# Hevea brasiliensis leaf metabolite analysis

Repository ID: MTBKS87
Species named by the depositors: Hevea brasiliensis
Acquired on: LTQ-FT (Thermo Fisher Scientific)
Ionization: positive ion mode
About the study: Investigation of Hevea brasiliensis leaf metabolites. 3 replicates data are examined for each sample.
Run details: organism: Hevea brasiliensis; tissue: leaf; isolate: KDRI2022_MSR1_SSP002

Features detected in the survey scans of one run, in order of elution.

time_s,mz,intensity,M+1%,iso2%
2425,607.265,1.4e4,-,-
2427,470.357,7.4e3,-,-
2428,311.001,7.0e3,-,-
2434,236.184,1.9e4,-,-
2434,405.208,7.3e3,-,-
2434,309.004,5.5e3,-,-
2435,304.634,8.0e3,-,-
2438,271.188,1.5e4,-,-
2438,610.212,5.8e3,-,-
2440,376.029,3.4e4,-,-
2440,469.354,2.6e4,29,-
2440,821.407,1.4e4,-,-
2440,304.641,1.2e4,49,-
2440,304.634,9.4e3,-,-
2440,405.459,7.2e3,-,-
2440,305.136,6.3e3,-,-
2447,309.004,5.4e3,-,-
2450,304.635,6.9e3,-,-
2450,311.001,5.8e3,-,-
2453,541.281,9.8e3,-,-
2453,405.208,5.4e3,-,-
2465,377.042,2.4e4,-,-
2467,1032.532,7.1e3,-,-
2468,236.184,1.8e4,-,-
2468,311.001,5.6e3,-,-
2471,1330.100,7.7e3,59,-
2471,1330.767,7.3e3,-,-
2473,1330.432,7.2e3,-,-
2477,379.039,2.1e4,-,-
2477,541.282,1.1e4,-,-
2477,309.004,7.5e3,-,-
2479,469.354,2.1e4,37,-
2479,311.995,1.6e4,-,-
2479,561.840,1.1e4,30,-
2479,405.208,8.0e3,-,-
2479,405.196,7.0e3,-,-
2479,405.459,6.7e3,-,-
2481,1027.334,9.2e3,-,-
2481,1377.102,6.2e3,-,-
2481,1027.083,5.9e3,154,-
